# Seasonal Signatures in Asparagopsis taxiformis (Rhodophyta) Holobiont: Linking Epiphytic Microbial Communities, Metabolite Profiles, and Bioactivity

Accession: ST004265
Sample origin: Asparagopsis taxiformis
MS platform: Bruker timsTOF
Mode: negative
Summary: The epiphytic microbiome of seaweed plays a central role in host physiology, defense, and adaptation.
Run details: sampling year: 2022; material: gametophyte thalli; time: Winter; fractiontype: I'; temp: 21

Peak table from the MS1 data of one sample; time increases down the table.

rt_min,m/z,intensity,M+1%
10.59,277.1823,1.6e3,-
10.62,515.2820,2.5e3,-
10.62,695.4767,2.4e3,50
10.62,345.2833,1.7e3,-
10.62,357.0154,1.5e3,-
10.65,328.2859,3.4e3,-
10.65,485.2719,2.9e3,-
10.65,523.3936,2.5e3,-
10.65,344.2809,2.5e3,-
10.65,736.2901,2.2e3,-
10.65,721.2991,1.7e3,-
10.68,365.2850,3.0e3,-
10.68,198.8979,2.2e3,-
10.68,585.3606,2.0e3,-
10.68,710.2660,1.7e3,-
10.68,487.3655,1.5e3,-
10.68,751.5377,1.4e3,-
10.68,276.8751,1.3e3,-
10.68,134.8655,1.2e3,-
10.71,665.4903,1.9e3,-
10.71,199.1707,1.8e3,-
10.71,451.4520,1.7e3,-
10.71,739.4704,1.6e3,-
10.74,363.1852,2.6e3,-
10.74,311.1178,2.6e3,-
10.74,725.5203,2.6e3,-
10.74,749.5386,2.2e3,-
10.74,144.9649,2.1e3,-
10.74,455.2720,1.6e3,-
10.74,731.4379,1.4e3,-
10.74,121.0298,1.3e3,-
10.74,486.2742,1.3e3,-
10.74,171.1392,1.2e3,-
10.77,537.3955,2.4e3,-
10.77,981.5157,2.1e3,-
10.77,613.3297,2.1e3,-
10.77,969.4975,1.6e3,-
10.77,421.2815,1.5e3,-
10.77,697.5051,1.4e3,-
10.77,606.4486,1.4e3,-
10.81,746.3465,3.0e3,-
10.81,707.5808,2.2e3,-
10.81,647.3068,1.7e3,-
10.81,719.0752,1.7e3,-
10.81,540.3285,1.6e3,-
10.81,673.2960,1.4e3,-
10.84,569.3293,3.1e3,44
10.84,1173.7598,3.0e3,80
10.84,320.9985,2.9e3,-
10.84,732.5915,2.5e3,-
10.84,1211.7533,2.1e3,85
10.84,552.4636,2.1e3,-
10.84,763.5788,2.0e3,-
10.84,531.3734,1.9e3,-
10.84,669.6052,1.8e3,-
10.84,917.4428,1.8e3,-
10.84,446.2423,1.6e3,-
10.84,433.2638,1.6e3,-
10.84,129.0559,1.5e3,-
10.84,657.3351,1.5e3,-
10.84,757.5281,1.4e3,-
10.84,352.2052,1.4e3,-
10.84,755.4265,1.2e3,-
10.84,308.1980,1.2e3,-
10.87,357.3202,3.3e3,-
10.87,728.6408,3.2e3,-
10.87,611.4536,2.5e3,-
10.87,723.4993,2.2e3,-
10.87,237.0990,2.1e3,-
10.87,569.2828,1.9e3,-
10.87,591.3377,1.7e3,-
10.87,719.8101,1.7e3,-
10.87,742.6220,1.6e3,-
10.87,765.5576,1.6e3,-
10.87,671.2979,1.3e3,-
10.87,476.2763,1.2e3,-
10.87,799.6482,1.2e3,-
10.90,742.6567,2.6e3,45
10.90,773.6334,2.4e3,58
10.90,443.1419,2.3e3,-
10.90,425.1859,2.2e3,-
10.90,755.5302,2.1e3,-
10.90,732.3303,1.9e3,-
10.90,717.5740,1.8e3,-
10.90,779.5754,1.6e3,-
10.90,469.2867,1.3e3,-
10.90,1026.5741,1.3e3,-
10.93,845.6370,2.6e3,84
10.93,700.6108,1.6e3,-
10.93,124.9914,1.4e3,-
10.93,313.1142,1.2e3,-
10.93,932.3400,1.2e3,-
10.96,114.9493,3.0e3,-
10.96,365.2188,2.5e3,-
10.96,170.8452,2.5e3,-
10.96,284.2628,2.4e3,-
10.96,562.4417,1.8e3,-
10.96,680.4498,1.5e3,-
10.96,625.3994,1.5e3,-
10.96,653.3579,1.2e3,-
10.99,525.3110,3.3e3,50
10.99,174.8412,3.0e3,-
10.99,123.9022,1.7e3,-
10.99,614.3595,1.4e3,-
10.99,125.8999,1.4e3,-
11.03,656.4271,2.6e3,-
11.03,669.3025,2.3e3,60
11.03,645.5154,2.2e3,-
11.03,487.2691,1.6e3,-
11.06,735.5271,2.5e3,-
11.06,288.7788,2.4e3,-
11.06,804.5817,2.0e3,-
11.06,391.3583,1.4e3,-
11.09,141.0172,3.0e3,-
11.09,673.5051,2.8e3,-
11.09,132.9237,2.0e3,-
11.09,710.4930,1.7e3,-
11.09,747.5418,1.6e3,-
11.09,983.4133,1.6e3,-
11.09,691.5200,1.5e3,-
11.09,627.5205,1.3e3,-
11.09,187.8769,1.2e3,-
11.09,486.2736,1.0e3,-
11.11,759.6183,3.0e3,-
11.11,654.6052,3.0e3,64
11.11,759.5110,2.6e3,76
11.11,127.0015,2.2e3,-
11.11,901.6081,2.0e3,-
11.11,903.6131,1.4e3,-
11.11,277.1819,1.3e3,-
11.11,714.6246,1.3e3,-
11.14,760.6205,2.3e3,-
11.14,983.5139,1.9e3,-
11.14,725.4558,1.5e3,-
11.14,800.5649,1.2e3,-
11.16,681.6234,3.1e3,-
11.16,827.5888,2.0e3,-
11.16,302.9882,1.9e3,-
11.16,320.9984,1.8e3,-
11.16,736.5300,1.6e3,-
11.16,719.6023,1.5e3,-
11.16,765.5565,1.4e3,-
11.19,798.5556,2.3e3,-
11.19,861.5737,1.9e3,-
11.19,172.9108,1.7e3,-
11.21,818.5710,2.7e3,-
11.21,131.9447,1.7e3,-
11.21,236.1060,1.3e3,-
11.24,196.8429,1.6e3,-
11.26,647.4905,2.7e3,55
11.28,326.2708,2.9e3,-
11.28,405.0374,2.9e3,-
11.28,666.3043,1.5e3,-
11.28,799.5578,1.5e3,-
11.28,239.0946,1.5e3,-
11.31,496.2829,3.3e3,-
11.31,556.3013,2.5e3,-
11.33,391.0214,2.9e3,-
11.33,332.2960,1.7e3,-
11.35,214.8599,1.1e3,-
11.37,566.4800,2.1e3,-
11.39,697.5063,1.2e3,-
11.47,720.2967,1.8e3,-
11.49,983.5944,3.2e3,69
11.49,973.5664,2.1e3,68
11.49,937.5905,1.6e3,-
11.51,842.6078,1.5e3,-
11.56,237.9162,2.4e3,-
11.56,817.5602,1.2e3,-
11.58,356.8489,3.0e3,-
11.58,841.6046,2.5e3,-
11.58,199.8978,2.3e3,-
11.58,197.9020,1.6e3,-
11.60,176.9496,3.2e3,-
11.60,217.8544,2.9e3,-
11.60,234.9210,1.9e3,-
11.60,174.9539,1.8e3,-
11.60,239.9119,1.5e3,-
11.62,176.8846,1.8e3,-
11.62,218.8537,1.2e3,-
11.64,320.8813,3.2e3,-
11.64,298.8791,2.0e3,-
11.64,156.9438,1.7e3,-
11.64,316.7802,1.2e3,-
11.67,280.8678,2.2e3,-
11.67,202.8912,2.2e3,-
11.67,358.8445,1.4e3,-
11.69,511.1825,3.1e3,46
11.69,279.8713,2.6e3,-
11.69,420.9725,2.3e3,-
11.69,300.8748,2.2e3,-
11.69,199.8514,1.7e3,-
11.69,242.9048,1.5e3,-
11.71,360.8395,2.9e3,-
11.71,154.9476,2.9e3,-
11.71,100.9681,2.6e3,-
11.71,378.8524,1.7e3,-
11.71,420.8069,1.5e3,-
11.73,180.8425,2.0e3,-
11.75,178.8445,2.1e3,-
